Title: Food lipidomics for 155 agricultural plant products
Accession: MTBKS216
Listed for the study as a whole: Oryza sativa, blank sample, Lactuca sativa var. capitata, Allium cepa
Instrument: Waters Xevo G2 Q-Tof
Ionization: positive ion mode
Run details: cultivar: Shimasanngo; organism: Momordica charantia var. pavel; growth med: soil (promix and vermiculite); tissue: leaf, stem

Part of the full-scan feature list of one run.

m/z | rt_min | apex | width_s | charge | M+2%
902.6874 | 8.11 | 5.5e2 | 5 | - | -
964.7950 | 8.11 | 3.5e2 | 9 | - | -
894.5463 | 8.12 | 6.8e2 | 12 | - | -
912.7904 | 8.12 | 6.3e2 | 4 | - | -
755.7221 | 8.12 | 5.2e2 | 5 | - | -
895.5380 | 8.12 | 4.4e2 | 4 | - | -
696.6563 | 8.12 | 3.3e2 | 5 | - | -
926.8045 | 8.13 | 1.3e3 | 5 | - | -
724.6850 | 8.13 | 1.1e3 | 7 | 1 | -
691.5000 | 8.13 | 5.0e2 | 13 | - | -
713.4966 | 8.13 | 4.3e2 | 7 | - | -
780.5499 | 8.13 | 3.9e2 | 28 | - | -
207.1583 | 8.13 | 3.7e2 | 7 | - | -
766.6496 | 8.15 | 8.7e2 | 8 | - | -
724.6986 | 8.15 | 8.0e2 | 6 | - | -
155.1182 | 8.15 | 6.0e2 | 12 | - | -
666.6314 | 8.15 | 5.9e2 | 5 | - | -
723.6825 | 8.15 | 4.5e2 | 9 | - | -
911.8268 | 8.15 | 4.3e2 | 4 | - | -
824.7634 | 8.15 | 4.3e2 | 5 | - | -
768.6685 | 8.15 | 3.6e2 | 7 | - | -
970.8395 | 8.16 | 1.3e3 | 4 | - | -
771.5130 | 8.16 | 1.1e3 | 9 | 1 | 95
183.1482 | 8.16 | 9.4e2 | 9 | - | -
964.8332 | 8.16 | 8.5e2 | 9 | - | -
792.5599 | 8.16 | 8.0e2 | 4 | - | -
665.6150 | 8.16 | 6.5e2 | 4 | - | -
1070.3402 | 8.16 | 6.1e2 | 5 | - | -
190.9527 | 8.16 | 4.8e2 | 6 | - | -
810.7348 | 8.16 | 4.4e2 | 5 | - | -
797.7231 | 8.16 | 3.8e2 | 5 | - | -
177.1680 | 8.16 | 3.4e2 | 9 | - | -
808.7413 | 8.18 | 1.4e3 | 10 | - | -
147.9333 | 8.18 | 9.5e2 | 30 | - | -
774.5255 | 8.18 | 5.4e2 | 9 | - | -
693.4459 | 8.18 | 4.2e2 | 7 | - | -
794.7184 | 8.20 | 8.6e2 | 8 | 1 | -
690.5172 | 8.20 | 7.4e2 | 7 | - | -
799.5413 | 8.20 | 4.3e2 | 9 | - | -
750.7122 | 8.20 | 3.9e2 | 6 | - | -
1022.8801 | 8.21 | 1.5e3 | 10 | - | -
410.3879 | 8.21 | 1.0e3 | 8 | - | -
809.7340 | 8.21 | 8.6e2 | 9 | - | -
1024.8787 | 8.21 | 4.8e2 | 4 | - | -
976.8186 | 8.21 | 4.2e2 | 14 | - | -
860.7809 | 8.22 | 1.2e3 | 8 | - | -
867.6832 | 8.22 | 1.2e3 | 5 | - | -
976.8482 | 8.22 | 9.4e2 | 6 | - | -
685.6722 | 8.22 | 7.9e2 | 11 | - | -
920.7819 | 8.22 | 4.8e2 | 9 | - | -
151.1221 | 8.22 | 4.3e2 | 19 | - | -
149.9328 | 8.24 | 1.1e3 | 42 | - | -
714.5091 | 8.24 | 8.5e2 | 18 | - | -
943.8023 | 8.24 | 8.5e2 | 3 | - | -
190.9620 | 8.24 | 7.6e2 | 7 | - | -
690.5012 | 8.26 | 1.2e3 | 16 | - | -
1003.8646 | 8.26 | 9.8e2 | 7 | - | -
873.5720 | 8.26 | 6.8e2 | 3 | - | -
538.4490 | 8.26 | 6.2e2 | 14 | - | -
207.1628 | 8.26 | 5.3e2 | 13 | - | -
886.7787 | 8.28 | 1.6e3 | 11 | - | -
893.6972 | 8.28 | 1.5e3 | 6 | 1 | -
834.7458 | 8.28 | 6.4e2 | 10 | - | -
974.8272 | 8.28 | 6.1e2 | 6 | - | -
552.4376 | 8.28 | 5.7e2 | 9 | - | -
952.8299 | 8.28 | 5.2e2 | 10 | - | -
886.7901 | 8.31 | 1.3e3 | 6 | - | -
872.6133 | 8.31 | 8.9e2 | 9 | - | -
955.8324 | 8.31 | 6.7e2 | 8 | - | -
427.3715 | 8.31 | 5.0e2 | 6 | - | -
910.7670 | 8.31 | 4.5e2 | 5 | - | -
1542.1970 | 8.31 | 4.2e2 | 10 | - | -
1029.8822 | 8.32 | 9.8e2 | 10 | - | -
689.4879 | 8.32 | 7.0e2 | 13 | - | -
713.4843 | 8.32 | 4.7e2 | 8 | - | -
919.7205 | 8.34 | 1.1e3 | 4 | - | -
893.5445 | 8.34 | 7.7e2 | 18 | - | -
905.7447 | 8.34 | 7.1e2 | 5 | - | -
710.4765 | 8.34 | 5.9e2 | 8 | 1 | -
972.8101 | 8.34 | 5.8e2 | 9 | - | -
716.5080 | 8.34 | 3.5e2 | 12 | - | -
1028.8642 | 8.36 | 9.4e2 | 5 | - | -
986.8314 | 8.36 | 7.0e2 | 12 | - | -
973.8403 | 8.36 | 6.2e2 | 5 | - | -
139.1225 | 8.36 | 4.1e2 | 16 | - | -
810.7616 | 8.36 | 3.8e2 | 8 | - | -
943.8611 | 8.36 | 3.7e2 | 8 | - | -
837.7617 | 8.36 | 3.6e2 | 6 | - | -
1028.8991 | 8.38 | 1.3e3 | 5 | 1 | -
714.6695 | 8.38 | 8.8e2 | 5 | - | -
955.8238 | 8.38 | 8.0e2 | 6 | - | -
713.6472 | 8.38 | 6.9e2 | 3 | - | -
1167.9586 | 8.38 | 6.2e2 | 3 | - | -
219.1774 | 8.38 | 4.0e2 | 2 | - | -
972.8340 | 8.38 | 3.7e2 | 7 | - | -
671.5754 | 8.39 | 1.0e3 | 6 | - | -
919.6963 | 8.39 | 7.8e2 | 8 | - | -
977.8357 | 8.39 | 4.0e2 | 5 | - | -
712.4834 | 8.40 | 8.1e2 | 14 | - | -
183.1508 | 8.40 | 6.8e2 | 26 | - | -
705.6433 | 8.40 | 5.9e2 | 5 | - | -
838.7798 | 8.40 | 4.5e2 | 9 | - | -
128.1084 | 8.41 | 9.0e2 | 17 | - | -
190.9627 | 8.41 | 4.4e2 | 6 | - | -
890.0347 | 8.41 | 4.3e2 | 3 | - | -
149.0259 | 8.42 | 6.0e2 | 11 | - | -
301.2206 | 8.42 | 5.0e2 | 4 | - | -
705.6202 | 8.42 | 4.9e2 | 6 | - | -
967.8264 | 8.42 | 4.6e2 | 2 | - | -
1207.3141 | 8.42 | 4.1e2 | 3 | - | -
691.5097 | 8.42 | 3.8e2 | 10 | - | -
167.0374 | 8.42 | 3.8e2 | 8 | - | -
861.7534 | 8.43 | 1.1e3 | 3 | - | -
688.4782 | 8.43 | 9.8e2 | 5 | - | -
756.5608 | 8.43 | 8.3e2 | 4 | - | -
894.5323 | 8.43 | 8.2e2 | 6 | - | -
864.7989 | 8.43 | 7.3e2 | 5 | - | -
756.5305 | 8.45 | 8.1e2 | 2 | 1 | -
1208.3181 | 8.45 | 5.9e2 | 2 | - | -
903.7525 | 8.45 | 5.6e2 | 3 | - | -
758.5495 | 8.45 | 5.1e2 | 4 | - | -
1203.3319 | 8.46 | 1.7e3 | 4 | 1 | 83
151.1252 | 8.46 | 4.2e2 | 27 | - | -
953.8230 | 8.46 | 3.9e2 | 7 | - | -
706.6581 | 8.46 | 3.7e2 | 8 | - | -
861.7705 | 8.46 | 1.4e3 | 3 | - | -
995.8484 | 8.46 | 1.2e3 | 4 | - | -
393.3458 | 8.46 | 6.4e2 | 4 | - | -
913.7642 | 8.46 | 5.6e2 | 4 | - | -
689.4847 | 8.46 | 4.7e2 | 3 | - | -
676.5948 | 8.46 | 4.7e2 | 3 | - | -
954.8585 | 8.46 | 4.2e2 | 6 | - | -
952.8674 | 8.46 | 3.9e2 | 4 | - | -
871.5753 | 8.47 | 1.6e3 | 26 | - | -
994.8594 | 8.47 | 1.4e3 | 6 | - | -
966.8301 | 8.47 | 6.9e2 | 6 | - | -
693.4473 | 8.47 | 6.0e2 | 4 | - | -
708.7244 | 8.47 | 4.1e2 | 5 | - | -
834.7475 | 8.47 | 4.0e2 | 4 | - | -
892.5253 | 8.47 | 3.8e2 | 1 | - | -
575.4960 | 8.47 | 3.5e2 | 13 | - | -
301.2099 | 8.47 | 3.4e2 | 2 | - | -
863.7839 | 8.47 | 7.3e2 | 8 | - | -
824.7588 | 8.47 | 5.4e2 | 10 | - | -
427.3801 | 8.47 | 4.9e2 | 10 | - | -
219.1768 | 8.47 | 4.1e2 | 2 | - | -
170.1360 | 8.47 | 7.5e2 | 6 | - | -
796.7238 | 8.47 | 3.6e2 | 4 | - | -
887.7986 | 8.48 | 1.3e3 | 5 | - | -
188.9556 | 8.48 | 7.9e2 | 3 | - | -
780.5533 | 8.48 | 5.3e2 | 16 | - | -
894.5356 | 8.48 | 5.0e2 | 7 | - | -
690.5102 | 8.49 | 9.4e2 | 3 | - | -
392.2817 | 8.49 | 8.2e2 | 9 | - | -
965.8534 | 8.49 | 5.2e2 | 3 | - | -
537.4271 | 8.50 | 9.8e2 | 8 | - | -
952.8439 | 8.50 | 5.2e2 | 7 | - | -
869.7069 | 8.50 | 4.8e2 | 4 | - | -
853.7243 | 8.51 | 1.4e3 | 7 | - | -
190.9587 | 8.51 | 9.1e2 | 34 | - | -
869.6804 | 8.51 | 5.3e2 | 3 | - | -
966.8486 | 8.52 | 8.6e2 | 8 | - | -
964.8369 | 8.52 | 8.3e2 | 7 | - | -
782.7562 | 8.52 | 8.2e2 | 8 | - | -
852.7872 | 8.52 | 6.6e2 | 8 | - | -
757.5598 | 8.52 | 5.3e2 | 15 | - | -
1142.3593 | 8.52 | 5.0e2 | 6 | - | -
912.8186 | 8.52 | 4.8e2 | 2 | - | -
922.8153 | 8.52 | 4.1e2 | 3 | - | -
965.8344 | 8.53 | 8.3e2 | 7 | - | -
967.8381 | 8.53 | 4.8e2 | 8 | - | -
904.7801 | 8.53 | 4.3e2 | 5 | - | -
758.5832 | 8.53 | 3.9e2 | 8 | - | -
872.7709 | 8.53 | 3.4e2 | 6 | - | -
888.8074 | 8.55 | 8.1e2 | 11 | - | -
171.1518 | 8.55 | 5.8e2 | 17 | - | -
878.8290 | 8.55 | 4.3e2 | 9 | - | -
114.0894 | 8.55 | 4.2e2 | 10 | - | -
545.5114 | 8.55 | 4.1e2 | 6 | - | -
907.5188 | 8.55 | 3.9e2 | 15 | - | -
948.8253 | 8.55 | 3.9e2 | 4 | - | -
1004.8695 | 8.55 | 3.5e2 | 12 | - | -
766.6534 | 8.55 | 3.5e2 | 11 | - | -
864.7951 | 8.55 | 3.4e2 | 8 | - | -
714.5142 | 8.57 | 7.0e2 | 10 | - | -
930.8475 | 8.57 | 6.3e2 | 13 | - | -
823.7553 | 8.57 | 3.5e2 | 6 | - | -
156.1380 | 8.57 | 3.4e2 | 19 | - | -
279.2329 | 8.59 | 1.6e3 | 7 | - | -
811.7560 | 8.59 | 1.4e3 | 13 | 1 | -
718.6510 | 8.59 | 1.1e3 | 10 | 1 | -
393.3490 | 8.59 | 9.9e2 | 9 | - | -
712.4914 | 8.59 | 9.4e2 | 13 | - | -
872.5780 | 8.59 | 8.4e2 | 10 | - | -
896.7353 | 8.59 | 7.1e2 | 7 | - | -
199.1710 | 8.59 | 4.2e2 | 15 | - | -
732.6646 | 8.60 | 1.3e3 | 15 | - | -
1364.2137 | 8.60 | 1.2e3 | 7 | 1 | -
733.6678 | 8.60 | 1.1e3 | 14 | - | -
686.6422 | 8.60 | 1.0e3 | 6 | - | -
923.5808 | 8.60 | 8.6e2 | 9 | - | -
142.1246 | 8.60 | 7.7e2 | 6 | - | -
991.8832 | 8.60 | 7.3e2 | 9 | - | -
779.4810 | 8.60 | 5.4e2 | 11 | - | -
691.5116 | 8.60 | 5.2e2 | 13 | - | -
950.8123 | 8.60 | 4.4e2 | 9 | - | -
731.6449 | 8.60 | 4.3e2 | 12 | - | -
693.6125 | 8.60 | 4.2e2 | 7 | - | -
925.6200 | 8.60 | 3.5e2 | 8 | - | -
682.6500 | 8.62 | 1.0e3 | 11 | 1 | -
837.7803 | 8.62 | 9.7e2 | 9 | - | -
833.7195 | 8.62 | 6.6e2 | 7 | - | -
689.4985 | 8.62 | 6.2e2 | 14 | - | -
830.7171 | 8.62 | 4.0e2 | 8 | - | -
837.7434 | 8.65 | 8.8e2 | 9 | - | -
952.8715 | 8.65 | 8.7e2 | 8 | 1 | -
953.8599 | 8.65 | 6.3e2 | 8 | - | -
778.5372 | 8.65 | 5.2e2 | 17 | - | -
837.7968 | 8.65 | 4.5e2 | 8 | - | -
392.2948 | 8.65 | 3.3e2 | 13 | - | -
708.6570 | 8.65 | 3.3e2 | 9 | - | -
994.8289 | 8.65 | 3.3e2 | 8 | - | -
944.8286 | 8.67 | 1.4e3 | 8 | - | -
879.7467 | 8.67 | 1.3e3 | 7 | - | -
111.0917 | 8.67 | 8.7e2 | 6 | - | -
170.1338 | 8.67 | 8.4e2 | 6 | - | -
957.8520 | 8.67 | 6.4e2 | 5 | - | -
994.8711 | 8.67 | 5.6e2 | 7 | - | -
864.7702 | 8.67 | 3.7e2 | 12 | - | -
710.6796 | 8.69 | 1.3e3 | 13 | 1 | -
658.6531 | 8.69 | 8.6e2 | 7 | - | -
758.5724 | 8.69 | 6.3e2 | 7 | - | -
427.3826 | 8.69 | 4.6e2 | 6 | - | -
717.5276 | 8.69 | 3.5e2 | 8 | - | -
671.4636 | 8.69 | 3.5e2 | 10 | - | -
1031.9239 | 8.69 | 3.4e2 | 7 | - | -
906.7721 | 8.70 | 9.8e2 | 10 | - | -
750.7105 | 8.70 | 4.0e2 | 9 | - | -
716.5452 | 8.70 | 3.3e2 | 9 | - | -
929.8379 | 8.72 | 1.5e3 | 11 | - | -
1016.8935 | 8.72 | 7.5e2 | 12 | - | -
945.8402 | 8.72 | 6.4e2 | 13 | - | -
970.8311 | 8.72 | 6.0e2 | 7 | - | -
712.6886 | 8.72 | 5.9e2 | 10 | 1 | -
716.5131 | 8.72 | 5.7e2 | 20 | - | -
971.8516 | 8.72 | 4.7e2 | 8 | - | -
914.8078 | 8.72 | 4.6e2 | 10 | - | -
907.7638 | 8.72 | 4.4e2 | 7 | - | -
714.4784 | 8.72 | 4.0e2 | 10 | - | -
1016.8817 | 8.73 | 9.7e2 | 9 | 1 | -
690.5179 | 8.73 | 6.5e2 | 5 | - | -
792.5750 | 8.73 | 5.4e2 | 6 | - | -
830.6939 | 8.73 | 3.9e2 | 7 | - | -
862.7740 | 8.74 | 1.4e3 | 4 | - | -
391.2876 | 8.74 | 1.2e3 | 7 | - | -
693.7053 | 8.74 | 5.9e2 | 3 | - | -
139.1227 | 8.74 | 4.6e2 | 17 | - | -
301.2152 | 8.74 | 4.1e2 | 4 | - | -
142.1218 | 8.74 | 3.6e2 | 3 | - | -
756.5541 | 8.75 | 1.2e3 | 20 | - | -
687.6093 | 8.75 | 9.1e2 | 3 | - | -
863.7901 | 8.75 | 8.5e2 | 8 | - | -
757.5415 | 8.75 | 5.4e2 | 4 | - | -
873.5756 | 8.75 | 4.2e2 | 5 | - | -
118.0869 | 8.75 | 4.1e2 | 3 | - | -
170.1292 | 8.76 | 1.3e3 | 7 | - | -
190.9576 | 8.76 | 9.1e2 | 15 | - | -
183.1469 | 8.76 | 7.6e2 | 12 | - | -
745.6430 | 8.76 | 3.8e2 | 5 | - | -
746.6803 | 8.77 | 1.1e3 | 9 | 1 | -
712.4924 | 8.77 | 9.1e2 | 5 | - | -
888.7907 | 8.77 | 7.7e2 | 24 | - | -
894.5525 | 8.77 | 6.2e2 | 3 | - | -
688.5965 | 8.77 | 6.0e2 | 9 | - | -
826.7665 | 8.77 | 4.2e2 | 4 | - | -
338.3455 | 8.77 | 3.5e2 | 11 | - | -
793.5620 | 8.78 | 8.2e2 | 7 | - | -
944.8674 | 8.78 | 4.1e2 | 3 | - | -
695.4578 | 8.78 | 3.3e2 | 22 | - | -
537.4391 | 8.79 | 1.1e3 | 9 | - | -
939.8236 | 8.79 | 3.3e2 | 5 | - | -
866.8171 | 8.80 | 1.3e3 | 3 | - | -
128.1074 | 8.80 | 9.6e2 | 23 | - | -
693.4526 | 8.80 | 3.6e2 | 13 | - | -
964.8388 | 8.80 | 1.1e3 | 3 | - | -
1006.8359 | 8.80 | 1.0e3 | 2 | - | -
826.7897 | 8.80 | 8.2e2 | 6 | - | -
710.4768 | 8.80 | 7.1e2 | 13 | - | -
427.3752 | 8.80 | 5.1e2 | 5 | - | -
784.5942 | 8.80 | 4.6e2 | 7 | - | -
992.8494 | 8.80 | 3.4e2 | 2 | - | -
894.7825 | 8.80 | 3.3e2 | 3 | - | -
391.2822 | 8.81 | 1.5e3 | 6 | - | -
149.0235 | 8.81 | 9.4e2 | 30 | - | -
780.5605 | 8.81 | 8.2e2 | 4 | - | -
155.1162 | 8.81 | 6.4e2 | 3 | - | -
838.7823 | 8.81 | 5.4e2 | 7 | - | -
207.1593 | 8.81 | 5.1e2 | 9 | - | -
1007.8529 | 8.81 | 4.6e2 | 6 | - | -
766.6548 | 8.81 | 3.3e2 | 5 | - | -
865.8044 | 8.81 | 1.1e3 | 5 | - | -
111.0936 | 8.81 | 8.2e2 | 5 | - | -
1281.3285 | 8.81 | 7.4e2 | 3 | - | -
747.6919 | 8.81 | 4.8e2 | 2 | - | -
782.5646 | 8.81 | 4.0e2 | 3 | - | -
170.1324 | 8.82 | 1.5e3 | 4 | - | -
1276.3622 | 8.82 | 1.4e3 | 2 | - | -
994.8571 | 8.82 | 6.4e2 | 6 | 1 | -
125.1070 | 8.82 | 6.3e2 | 2 | - | -
691.5040 | 8.82 | 5.5e2 | 6 | - | -
758.5807 | 8.82 | 4.1e2 | 3 | - | -
689.5049 | 8.82 | 4.1e2 | 3 | - | -
129.1077 | 8.82 | 3.7e2 | 1 | - | -
895.5523 | 8.82 | 3.3e2 | 4 | - | -
890.8245 | 8.82 | 3.3e2 | 2 | - | -
167.0329 | 8.82 | 3.4e2 | 14 | - | -
853.7990 | 8.82 | 7.2e2 | 5 | - | -
682.6336 | 8.82 | 6.7e2 | 4 | - | -
938.8163 | 8.82 | 5.8e2 | 6 | - | -
279.1577 | 8.82 | 4.8e2 | 6 | - | -
866.8092 | 8.83 | 1.1e3 | 2 | 1 | -
893.5401 | 8.83 | 9.1e2 | 21 | - | -
708.6636 | 8.83 | 7.4e2 | 5 | 1 | -
1020.8816 | 8.83 | 3.6e2 | 7 | - | -
969.8763 | 8.83 | 3.4e2 | 3 | - | -
891.8117 | 8.83 | 1.7e3 | 6 | - | -
690.5052 | 8.83 | 1.1e3 | 6 | - | -
1279.3501 | 8.83 | 1.1e3 | 6 | 1 | -
968.8564 | 8.83 | 9.3e2 | 9 | 1 | -
892.5418 | 8.83 | 6.0e2 | 3 | - | -
301.2206 | 8.83 | 5.9e2 | 2 | - | -
862.7745 | 8.83 | 3.3e2 | 3 | - | -
147.9317 | 8.84 | 1.4e3 | 30 | - | -
893.8266 | 8.84 | 1.1e3 | 2 | 1 | -
952.8412 | 8.84 | 6.0e2 | 5 | - | -
1005.8433 | 8.84 | 5.4e2 | 5 | - | -
966.8636 | 8.85 | 9.1e2 | 5 | - | -
691.6088 | 8.85 | 8.1e2 | 4 | - | -
673.5916 | 8.85 | 6.8e2 | 3 | - | -
980.8999 | 8.85 | 4.4e2 | 7 | - | -
855.7355 | 8.86 | 6.7e2 | 7 | 1 | -
864.7961 | 8.86 | 5.5e2 | 4 | - | -
931.7661 | 8.86 | 4.4e2 | 4 | - | -
691.5200 | 8.86 | 4.2e2 | 4 | - | -
1022.8982 | 8.87 | 1.0e3 | 6 | 1 | 19
838.7895 | 8.87 | 8.5e2 | 5 | - | -
1023.8969 | 8.87 | 5.1e2 | 7 | 1 | -
710.4758 | 8.87 | 4.1e2 | 5 | - | -
715.5116 | 8.87 | 3.7e2 | 7 | - | -
920.8419 | 8.88 | 8.3e2 | 4 | - | -
954.8310 | 8.88 | 3.5e2 | 3 | - | -
1007.9051 | 8.89 | 6.0e2 | 8 | - | -
712.4914 | 8.89 | 5.6e2 | 9 | - | -
700.6636 | 8.89 | 5.1e2 | 6 | - | -
562.5320 | 8.89 | 4.3e2 | 5 | - | -
391.2775 | 8.90 | 1.3e3 | 5 | - | -
871.5582 | 8.90 | 1.2e3 | 6 | - | -
872.5741 | 8.90 | 1.0e3 | 9 | 1 | -
545.5019 | 8.90 | 8.6e2 | 3 | - | -
1216.3945 | 8.90 | 4.9e2 | 3 | - | -
139.1247 | 8.90 | 4.6e2 | 8 | - | -
893.8309 | 8.91 | 8.0e2 | 4 | - | -
947.8415 | 8.91 | 6.2e2 | 4 | - | -
993.9015 | 8.91 | 6.0e2 | 6 | - | -
537.4251 | 8.91 | 5.6e2 | 7 | - | -
1219.3823 | 8.91 | 5.1e2 | 4 | - | -
688.4888 | 8.92 | 1.4e3 | 10 | - | -
881.7597 | 8.92 | 1.0e3 | 5 | 1 | 24
188.9580 | 8.92 | 8.2e2 | 20 | - | -
893.5300 | 8.92 | 7.6e2 | 10 | - | -
691.5179 | 8.92 | 6.1e2 | 3 | - | -
921.8488 | 8.92 | 3.6e2 | 5 | - | -
992.8835 | 8.93 | 9.4e2 | 5 | - | -
892.8343 | 8.93 | 7.4e2 | 3 | - | -
905.8640 | 8.93 | 5.1e2 | 5 | - | -
932.8404 | 8.93 | 4.6e2 | 8 | - | -
881.6152 | 8.93 | 4.5e2 | 6 | 1 | -
537.4600 | 8.93 | 4.2e2 | 4 | - | -
690.5227 | 8.93 | 3.6e2 | 3 | - | -
746.6713 | 8.94 | 4.4e2 | 7 | - | -
898.7345 | 8.94 | 3.6e2 | 5 | - | -
905.8141 | 8.95 | 8.9e2 | 5 | - | -
690.4926 | 8.95 | 5.9e2 | 4 | - | -
714.5134 | 8.96 | 6.5e2 | 7 | - | -
881.7456 | 8.96 | 6.0e2 | 4 | - | -
427.3711 | 8.96 | 3.9e2 | 5 | - | -
424.4040 | 8.96 | 3.7e2 | 4 | - | -
907.7857 | 8.97 | 6.9e2 | 5 | - | -
125.1057 | 8.97 | 4.4e2 | 11 | - | -
792.5658 | 8.97 | 3.9e2 | 4 | - | -
396.3834 | 8.97 | 3.5e2 | 5 | - | -
758.5775 | 8.97 | 3.4e2 | 5 | - | -
933.8435 | 8.97 | 3.3e2 | 7 | - | -
897.7473 | 8.97 | 3.3e2 | 5 | - | -
675.6087 | 8.99 | 1.0e3 | 8 | 1 | -
690.5027 | 8.99 | 9.1e2 | 5 | - | -
930.8550 | 8.99 | 8.6e2 | 6 | 1 | -
907.7665 | 9.00 | 8.7e2 | 8 | - | -
756.5577 | 9.00 | 5.1e2 | 5 | - | -
972.8622 | 9.00 | 4.8e2 | 10 | - | -
